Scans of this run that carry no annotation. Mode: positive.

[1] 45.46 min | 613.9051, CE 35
597.0257:698 596.1319:780 595.4476:999 573.2567:379 567.0507:295 554.6591:296 525.8001:295 427.9262:689 315.7050:849 300.9718:460

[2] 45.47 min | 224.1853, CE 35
207.9690:134 207.1391:999 206.1553:82 200.8359:54 182.9345:903 177.9090:46

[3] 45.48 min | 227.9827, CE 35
211.0811:51 210.0659:98 209.0286:102 192.1910:31 186.9012:999 168.9300:73

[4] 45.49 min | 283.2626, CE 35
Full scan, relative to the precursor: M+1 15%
266.9350:75 265.2839:999 247.2123:393 236.9808:79 194.9734:80 163.1190:84 149.1201:189 135.0781:177 109.0058:162 95.0584:146

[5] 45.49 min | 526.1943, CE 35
509.0716:247 508.1163:999 491.1977:104 480.8489:110 451.5231:234 445.1815:90 418.1721:97 411.7292:97 323.2628:133 210.0835:186

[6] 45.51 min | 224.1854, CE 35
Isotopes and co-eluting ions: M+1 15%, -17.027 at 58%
207.9886:113 207.0315:999 200.8728:39 182.8026:750 177.9905:44

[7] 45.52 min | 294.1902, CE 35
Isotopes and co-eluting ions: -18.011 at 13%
277.1124:43 276.1435:165 249.0930:999 230.7983:148 220.0194:32 123.0482:41 101.0139:47

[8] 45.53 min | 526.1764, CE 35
517.3698:999 509.7244:205 508.3560:403 481.0684:427 461.2237:207 439.9723:380 398.1638:158 343.1865:170 337.9996:122

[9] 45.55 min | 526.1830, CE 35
509.0877:479 508.0380:287 507.4020:999 498.9493:581 490.0355:313 481.9555:325 466.7744:361 438.4616:356 381.9032:263 287.7618:283

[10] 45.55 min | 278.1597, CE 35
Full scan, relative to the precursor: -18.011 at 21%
261.0418:683 260.1559:999 258.2926:184 237.0519:792 236.0466:954 229.1607:292 214.9435:729 204.1241:411 201.1666:213 125.1694:220

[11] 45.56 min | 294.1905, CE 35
276.2394:126 249.2175:999 230.9080:143 230.1375:53 123.0392:95 101.0119:82

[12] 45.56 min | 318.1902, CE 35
301.0009:493 300.1346:999 283.2090:506 277.0428:114 272.1855:190 269.0992:95 259.1381:129 255.0217:460 236.7528:118 169.1586:177

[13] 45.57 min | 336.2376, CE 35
319.1105:372 318.2350:836 294.7607:184 291.8701:164 291.0733:766 273.0602:189 250.9326:290 139.0653:179 123.0859:999 114.9377:569

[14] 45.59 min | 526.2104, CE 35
509.2375:355 508.3895:999 490.2419:63 489.2838:50 480.2184:140 454.4680:236 435.6970:170 233.8093:92

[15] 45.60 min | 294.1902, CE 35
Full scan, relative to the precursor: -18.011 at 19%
276.9934:50 276.1891:117 252.9399:35 249.1725:999 231.0426:128 220.0539:41 123.1069:45 121.0018:34 101.0213:43

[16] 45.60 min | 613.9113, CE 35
595.9780:877 595.2549:605 571.8232:572 534.2501:340 476.9622:736 460.4548:835 299.1601:999

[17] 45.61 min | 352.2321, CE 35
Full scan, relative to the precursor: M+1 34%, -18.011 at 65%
335.1594:214 334.2239:999 310.8801:295 288.7437:344 230.9347:82 213.9208:100 178.8831:81 131.0476:154 125.0373:107 122.9896:197

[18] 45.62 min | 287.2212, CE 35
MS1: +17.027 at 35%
270.1466:361 269.1309:999 242.1559:230 241.1023:355 229.0393:203 225.0668:664 192.9097:203 186.9677:535 177.0797:255 174.9106:734

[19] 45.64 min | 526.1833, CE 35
510.8096:317 508.0197:136 484.6528:336 483.3976:999 479.8914:531 433.0460:656 427.8222:545 350.2948:200 345.2868:299

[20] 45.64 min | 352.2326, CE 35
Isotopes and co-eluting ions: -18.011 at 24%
335.2253:121 334.1021:999 310.9681:178 308.2798:83 246.0246:91 230.8402:78 173.1790:78 140.9939:85 130.8943:103 123.0962:93

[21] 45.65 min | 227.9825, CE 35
210.0949:121 209.1685:114 192.1999:31 191.1319:34 186.8910:999 168.9600:32

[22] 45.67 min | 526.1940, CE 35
507.7495:999 495.4525:439 490.3839:484 484.5620:336 479.6523:380 450.1898:324 422.2648:721 343.8553:646 303.2269:539 295.9473:831

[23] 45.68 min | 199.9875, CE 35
158.8322:999

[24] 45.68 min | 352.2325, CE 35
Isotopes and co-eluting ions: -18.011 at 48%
335.2321:201 334.1391:999 329.0544:99 254.7328:113 181.1686:132 138.9862:110 130.8947:137 125.0344:102 120.9203:89 113.0407:141

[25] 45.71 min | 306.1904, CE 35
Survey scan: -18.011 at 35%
289.0728:614 288.1437:999 270.2321:110 265.2425:119 261.1501:111 260.2483:286 242.9413:589 186.9185:411 168.9993:265 125.0352:97

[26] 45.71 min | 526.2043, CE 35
510.6874:200 509.0700:999 508.3270:237 484.8130:272 480.9307:312 480.1828:408 469.9404:269 444.7379:270 221.9281:201 177.1781:195

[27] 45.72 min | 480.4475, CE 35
463.0044:213 461.9608:999 445.1765:236 439.8879:370 436.8581:434 427.2261:217 422.1830:264 416.9262:150 365.4039:274 266.0411:277

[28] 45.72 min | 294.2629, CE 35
276.1541:130 252.9584:43 249.0090:999 230.7077:152 219.7901:39 180.9392:39 123.0356:36 101.0454:50

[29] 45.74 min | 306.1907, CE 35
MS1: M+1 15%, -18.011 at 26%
289.0286:999 288.2249:601 270.9520:129 264.9639:303 261.0506:128 246.2368:119 243.1006:447 186.9522:550 185.0390:104 168.9479:256

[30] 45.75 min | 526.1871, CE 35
517.5037:338 508.8856:999 508.0930:895 494.4742:259 480.0857:282 471.9726:289 440.8412:385 418.2878:250 373.4153:380 259.1967:196

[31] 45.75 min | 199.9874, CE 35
182.1263:31 158.8827:999

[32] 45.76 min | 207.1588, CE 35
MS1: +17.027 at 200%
189.1167:83 151.0958:999 145.0786:262 133.0359:510 89.0004:219

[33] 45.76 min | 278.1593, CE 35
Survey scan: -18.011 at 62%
261.1380:518 260.0411:999 250.0641:303 236.9729:288 236.1930:941 235.2257:284 217.9867:178 214.9260:181 187.0516:401 115.0572:278

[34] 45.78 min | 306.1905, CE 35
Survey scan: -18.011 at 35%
289.1729:982 288.3578:999 271.1064:268 265.0638:329 260.7923:301 260.0877:343 243.2755:232 229.1103:430 186.7764:732 185.0530:175

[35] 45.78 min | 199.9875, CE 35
182.0506:33 158.8939:999

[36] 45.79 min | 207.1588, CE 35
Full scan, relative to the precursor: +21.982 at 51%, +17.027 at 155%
189.0786:121 165.8515:51 151.0514:999 145.0458:342 133.0021:601 89.0278:250

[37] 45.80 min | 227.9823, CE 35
211.1528:60 210.1781:119 209.1700:128 186.9049:999 169.1057:70

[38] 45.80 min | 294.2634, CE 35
276.8159:69 276.0255:141 249.0893:999 231.3528:44 230.5947:133 181.1524:38 123.1311:31 101.0498:41

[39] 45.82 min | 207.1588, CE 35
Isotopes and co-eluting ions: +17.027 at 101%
189.0016:74 150.9874:999 145.0439:278 133.0019:525 88.9902:250

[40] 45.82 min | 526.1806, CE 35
509.4018:999 508.0565:721 506.1415:518 484.9168:248 480.4749:159 479.7363:145 477.9233:171 435.4664:247 283.9267:120 249.0955:351

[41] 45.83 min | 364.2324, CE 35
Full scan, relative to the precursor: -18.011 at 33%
347.0861:391 346.0769:999 328.7788:234 300.9951:610 282.8073:181 240.9575:405 223.1060:346 169.0160:328 122.9965:216 115.0378:322

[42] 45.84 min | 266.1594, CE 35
250.9246:203 249.7827:47 249.0015:999 247.9798:394 239.9715:49 230.9882:96 224.9439:161 222.0457:78 221.0089:66 196.1939:56

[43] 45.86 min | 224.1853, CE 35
208.1252:97 207.2266:999 200.9764:53 182.8472:978 178.0662:31

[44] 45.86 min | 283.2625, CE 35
265.1510:999 247.2942:273 209.1555:96 163.1519:111 149.1684:116 134.9878:143 123.0515:100 121.0480:98 108.9959:127 94.9785:183

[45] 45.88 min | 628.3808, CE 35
611.2366:999 602.1692:50 593.0247:34 591.8227:32 575.5209:31

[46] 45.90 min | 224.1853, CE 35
208.0159:113 206.9814:999 200.8521:58 182.8988:922

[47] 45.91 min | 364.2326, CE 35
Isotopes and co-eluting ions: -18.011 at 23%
347.0957:381 346.0269:815 318.1295:219 300.7857:999 250.9919:220 241.0141:520 223.0490:470 169.0567:673 123.0736:298 114.9434:292

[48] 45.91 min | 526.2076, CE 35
508.1732:424 461.8202:424 437.3962:360 415.2008:551 406.3620:999

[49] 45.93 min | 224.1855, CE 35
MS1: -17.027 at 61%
207.9453:121 207.0930:999 206.0922:64 182.8794:793

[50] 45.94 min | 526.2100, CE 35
507.9330:999 500.7538:555 494.3289:874 490.1301:489 472.2465:521 466.0583:818 428.2186:297 403.1384:521 392.9595:585

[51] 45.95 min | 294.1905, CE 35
277.1163:48 276.0398:179 248.9935:999 234.7529:33 231.0776:103 180.8634:41 172.7854:39 123.0679:43

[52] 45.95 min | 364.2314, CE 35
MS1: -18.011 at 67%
346.1600:999 301.1110:819 283.0001:243 251.1058:279 243.3017:235 240.9029:701 222.9829:385 169.1329:233 123.0323:403 115.0123:331

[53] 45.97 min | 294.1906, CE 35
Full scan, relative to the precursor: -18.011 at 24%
277.0774:47 276.0975:163 249.0910:999 230.8112:278 220.0201:44 180.8159:53 173.0173:46 123.0459:128 120.9951:81 101.0517:97

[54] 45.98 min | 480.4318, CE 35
471.2496:551 463.1422:194 462.4041:999 451.4944:281 443.9669:196 438.9094:207 417.3323:441 267.2306:520 263.0707:196 230.8890:308

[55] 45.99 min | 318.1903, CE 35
306.3179:117 300.9354:508 299.9974:999 283.1772:320 282.1960:145 276.8528:319 273.1454:120 272.2888:290 254.8325:379 198.9975:251

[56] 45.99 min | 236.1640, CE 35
221.1442:39 166.0262:999 150.9897:77

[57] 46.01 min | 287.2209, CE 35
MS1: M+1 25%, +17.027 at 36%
269.0884:999 245.9823:143 241.0977:81 225.0895:205 222.8598:126 213.0986:181 199.0290:90 175.0963:248 163.0960:97 124.9784:220

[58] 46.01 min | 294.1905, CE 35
277.1019:45 276.0308:110 249.0648:999 230.8195:116 229.8444:31 180.9622:36 122.9461:62 100.9320:86

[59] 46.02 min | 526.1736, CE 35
509.3224:490 508.5515:556 490.3877:699 485.1192:581 482.9296:912 481.9797:410 479.7865:999 428.1381:388 298.2392:811 218.2477:905

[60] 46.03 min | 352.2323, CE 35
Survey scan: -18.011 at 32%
335.1610:293 334.0646:999 309.8998:142 293.1509:88 288.6900:470 271.1134:85 252.9461:90 181.1169:97 123.0852:193 113.0196:106

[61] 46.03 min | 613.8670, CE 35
596.8764:177 596.1660:999 586.6347:162 575.9941:133 552.0343:178 518.1265:139 463.2399:119 432.4236:126 396.2482:244 371.2136:164

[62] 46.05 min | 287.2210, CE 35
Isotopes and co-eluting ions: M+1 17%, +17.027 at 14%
269.1703:999 245.8715:359 231.1090:262 229.1353:166 227.0479:151 225.0212:537 212.8908:238 201.0110:134 174.9019:356 124.8664:169

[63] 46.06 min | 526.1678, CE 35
517.5574:228 507.9734:999 500.2654:421 491.1689:239 487.9290:178 481.1284:209 479.9294:157 413.3647:249 333.1755:325 294.1806:250

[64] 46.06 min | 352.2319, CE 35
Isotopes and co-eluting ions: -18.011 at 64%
336.0613:74 335.4135:240 334.2742:999 330.8949:87 311.2279:105 302.8280:69 289.0798:238 266.0701:84 254.9354:103 123.0895:92

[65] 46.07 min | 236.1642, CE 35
166.0224:999 150.9821:98

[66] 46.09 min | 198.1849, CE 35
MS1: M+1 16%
121.0036:503 113.9488:400 111.0619:365 106.9038:691 96.9001:999 94.9375:390 92.9492:354 82.9079:986 81.0216:425 68.9066:585

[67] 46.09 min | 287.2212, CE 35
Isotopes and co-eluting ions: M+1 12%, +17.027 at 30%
270.7813:119 269.1143:999 246.0330:325 243.2659:118 229.1872:132 224.9091:271 213.1025:97 199.1070:147 186.8340:110 174.9715:175

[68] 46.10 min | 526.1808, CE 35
522.1478:911 508.1268:999 489.8482:260 484.9149:311 479.2889:293 454.1624:345 453.1949:564 438.9638:587 381.4272:412 198.1091:375

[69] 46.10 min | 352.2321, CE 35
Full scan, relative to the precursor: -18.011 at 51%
334.1570:999 311.0160:160 289.3049:135 281.9343:128 178.9516:137 140.8795:126 137.0443:133 131.1167:140 123.0573:287 121.0947:124

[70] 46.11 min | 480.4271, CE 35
462.1740:999 445.0072:430 434.1202:456 420.3078:205 419.1800:500 417.0200:795 375.1859:194 335.9802:194 301.3461:243 160.9659:395

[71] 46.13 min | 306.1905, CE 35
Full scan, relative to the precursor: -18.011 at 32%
289.0936:999 288.2998:997 270.7753:326 264.9427:439 260.2582:325 242.9946:286 214.8255:201 186.9154:823 184.9406:219 168.9706:410

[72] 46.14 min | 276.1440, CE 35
258.8311:240 257.9720:224 240.9259:999 234.9238:66 213.1901:60

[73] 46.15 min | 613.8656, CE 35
595.5828:999 569.3481:930 538.9490:364 511.3734:927 488.1883:416 455.7400:599

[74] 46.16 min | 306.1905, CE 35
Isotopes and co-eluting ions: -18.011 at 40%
289.0899:721 288.2755:999 270.7505:266 264.9336:200 260.2578:233 242.8879:462 228.9695:140 214.8565:144 186.8164:804 169.0342:270

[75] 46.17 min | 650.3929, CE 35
633.2925:999 632.6059:46 631.9494:48 624.4384:39 619.5888:57 588.8462:42 566.9664:59 499.9804:33

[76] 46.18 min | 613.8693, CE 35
596.7894:344 596.0817:999 587.2419:251 585.7921:583 547.2754:792 538.2841:307 486.4017:289 426.2496:270 356.7037:305 355.2371:438

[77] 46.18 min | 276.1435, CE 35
258.8253:115 258.0750:258 240.9521:999 234.8164:154 213.1607:71

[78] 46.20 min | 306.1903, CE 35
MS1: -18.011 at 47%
289.0497:967 288.1428:999 271.1384:255 264.9108:422 260.1315:452 242.7236:489 206.2334:260 186.8994:879 169.0992:393 143.0292:161

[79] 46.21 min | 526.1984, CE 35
509.1656:421 508.5276:999 484.8605:377 482.4901:132 479.8878:240 462.2995:274 459.8701:223 436.8721:170 344.0595:143 336.1428:144

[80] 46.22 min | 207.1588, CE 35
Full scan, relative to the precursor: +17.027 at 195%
189.1617:69 151.0265:999 145.1092:378 133.0268:522 88.9864:227

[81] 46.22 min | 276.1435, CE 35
258.9832:112 257.9807:191 240.9856:999 234.8381:50 213.1010:76

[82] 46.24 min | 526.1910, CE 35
508.3552:999 507.4224:776 504.0701:203 489.4321:392 484.8521:308 468.2900:479 418.1327:410 395.1666:184 381.2927:439 311.7823:202

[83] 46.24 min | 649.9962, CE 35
638.3112:118 633.2209:999 620.3107:379 618.8837:180 571.4380:92 478.8954:80 318.0721:242 252.2221:130

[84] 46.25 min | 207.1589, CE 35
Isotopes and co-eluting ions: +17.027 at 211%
189.0365:74 151.0132:999 145.0856:240 133.0599:544 88.9884:277

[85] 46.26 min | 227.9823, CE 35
211.1432:41 210.1814:134 209.1319:87 186.8819:999 170.0269:30

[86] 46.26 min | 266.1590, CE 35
250.9427:121 249.1016:999 248.0318:307 225.0122:148 222.0051:42 221.0032:63 195.0033:84 110.9501:50 100.9407:40 97.0093:107

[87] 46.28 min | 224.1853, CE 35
208.0881:94 207.0188:999 200.8661:37 182.8262:816 178.0255:35

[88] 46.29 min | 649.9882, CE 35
633.3826:999 632.7355:320 632.0179:246 631.1047:137 589.3276:370 586.8262:192 579.1851:156 568.5335:183 396.0969:70 265.8909:184

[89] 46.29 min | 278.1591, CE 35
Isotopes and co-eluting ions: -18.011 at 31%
260.8640:713 260.0197:999 242.9810:605 242.1989:412 236.9202:625 236.2147:623 233.8929:191 232.2193:210 215.0383:292 204.0356:160

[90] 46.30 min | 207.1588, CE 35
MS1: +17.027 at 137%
189.1514:112 151.0685:999 145.0948:346 132.9867:494 100.9221:35 89.0001:201

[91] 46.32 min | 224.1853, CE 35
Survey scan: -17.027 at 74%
208.0986:101 207.0297:999 200.9420:39 182.9034:818 178.0421:38

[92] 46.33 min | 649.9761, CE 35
633.1240:999 615.2442:154 613.9933:285 606.4740:196 576.7939:132 566.7390:206 423.2266:206 388.2117:824 357.0720:854 231.2446:218

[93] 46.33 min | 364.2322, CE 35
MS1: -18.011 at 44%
347.1543:336 346.1361:999 319.0333:248 300.7912:743 282.7183:219 240.8523:390 233.2316:193 195.0577:170 169.0941:305 122.9801:352

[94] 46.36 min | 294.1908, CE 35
276.0850:137 252.9446:31 249.1124:999 231.0901:114 180.8011:32 172.9108:34 122.9517:83 121.0999:32 100.9143:86

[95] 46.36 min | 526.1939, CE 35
508.2800:999 490.8908:302 488.9770:570 483.3436:70 482.6782:150 480.1251:97 478.1415:100 455.3209:128 451.3090:77 327.6978:98

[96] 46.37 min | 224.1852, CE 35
208.1527:150 207.0154:999 200.8133:49 182.9817:965 164.9589:38

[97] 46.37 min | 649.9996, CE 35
633.3171:999 562.3919:458 515.5174:126 500.8248:152 491.2584:170 435.3080:320 210.9496:99 203.2104:366

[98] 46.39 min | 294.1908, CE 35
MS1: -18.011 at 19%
276.9389:33 276.0831:120 258.1182:34 253.0443:35 249.0790:999 230.7338:248 123.0537:69 121.1173:33 101.0030:57

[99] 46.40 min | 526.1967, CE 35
510.9888:761 507.8660:999 498.0353:607 482.2469:828 481.2684:886 467.2113:695 466.1763:664 445.8087:599 379.4424:921 371.3022:787

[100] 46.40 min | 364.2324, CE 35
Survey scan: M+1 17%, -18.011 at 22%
347.0525:542 346.1918:999 328.9581:212 319.1190:212 300.7561:520 241.0204:335 195.1522:588 169.1190:206 125.0492:282 115.0786:262

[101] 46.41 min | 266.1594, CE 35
250.9393:128 249.0685:999 248.0829:333 237.9622:53 231.1050:133 224.8152:68 220.1016:133 171.1040:36

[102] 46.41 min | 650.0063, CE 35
635.2939:398 633.1634:999 631.2971:453 613.2250:488 611.6927:661 588.9379:309 579.9433:369 438.7661:339 419.9062:578

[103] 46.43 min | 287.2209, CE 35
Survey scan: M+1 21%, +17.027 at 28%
269.1140:999 260.0674:143 251.1209:117 241.0630:229 228.9240:129 227.1644:107 224.9155:177 212.9910:249 174.9909:270 163.0104:126

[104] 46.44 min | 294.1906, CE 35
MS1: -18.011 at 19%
276.9159:50 276.0775:150 249.0048:999 181.0359:36 123.0234:81 100.9740:47

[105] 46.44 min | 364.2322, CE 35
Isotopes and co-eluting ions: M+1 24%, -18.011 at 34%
347.1628:524 346.1660:999 301.0304:822 251.1274:232 241.1396:871 214.9424:228 195.1235:302 169.0840:384 155.1708:222 123.1161:613

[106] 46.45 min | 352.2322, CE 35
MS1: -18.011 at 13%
335.1876:209 334.2102:999 323.7641:89 210.1367:68 171.2006:110 130.9624:133 125.0919:72 123.1071:65 113.1049:102 101.0170:82

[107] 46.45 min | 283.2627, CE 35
267.0298:95 265.2722:999 247.2607:394 177.1273:107 165.1422:81 149.1045:155 135.0511:152 121.0411:97 109.0739:159 95.0245:155

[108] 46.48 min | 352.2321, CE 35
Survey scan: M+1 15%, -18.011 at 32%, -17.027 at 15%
335.1712:175 334.1589:999 307.1406:108 294.3496:78 288.8408:279 288.1212:171 250.2346:78 206.0585:78 172.8451:78 131.0020:172

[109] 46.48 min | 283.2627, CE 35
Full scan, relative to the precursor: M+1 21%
265.1373:999 247.2999:555 225.2362:85 163.0729:111 148.9883:98 134.9862:130 123.0438:120 121.0205:84 108.9978:150 94.9467:224

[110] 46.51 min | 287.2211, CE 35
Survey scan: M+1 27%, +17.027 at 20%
270.1738:211 269.1414:999 246.0864:315 227.1669:162 225.0173:317 222.9084:146 212.8058:124 199.1256:269 186.9429:144 175.0266:294

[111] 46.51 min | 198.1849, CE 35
121.0708:608 111.0638:379 107.0116:607 100.0112:358 97.0527:949 94.9237:421 92.8828:470 83.0260:999 80.9535:548 69.0123:468

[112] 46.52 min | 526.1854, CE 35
507.6828:541 482.7226:327 479.9890:489 467.1225:932 466.1275:356 450.7478:999 429.2830:636 428.5245:298 418.9872:314 217.1974:283

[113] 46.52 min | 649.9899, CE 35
634.9392:140 633.2761:485 632.1410:823 628.8566:999 606.5336:453 547.4926:152 532.3920:140 519.2330:150 350.4297:274 324.8278:376

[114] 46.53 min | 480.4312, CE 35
471.3089:169 462.2591:999 435.1733:283 434.0835:177 421.7832:197 417.1252:215 383.9279:311 309.0508:162 296.1042:281 190.1364:148

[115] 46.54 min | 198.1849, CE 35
120.9591:606 114.0366:361 106.9377:460 100.0560:337 97.0027:883 94.9780:486 92.9258:405 82.9053:999 80.9916:478 68.9714:449

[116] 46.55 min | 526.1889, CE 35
509.1026:979 508.2528:874 484.8515:448 482.8973:596 481.0031:495 467.3583:999 431.3562:875 424.1349:702 363.2108:591 346.2617:470

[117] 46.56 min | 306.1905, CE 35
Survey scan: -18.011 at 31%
289.0561:604 288.3405:999 264.9581:149 261.1014:255 260.0502:199 243.1808:293 224.8420:133 186.9235:449 184.9215:157 169.0923:236

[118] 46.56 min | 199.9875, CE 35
158.8662:999 111.0684:33

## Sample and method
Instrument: LTQ-FT (Thermo Fisher Scientific)
This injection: blank or medium control
Dataset: LC-MS analysis of parsley
Accession: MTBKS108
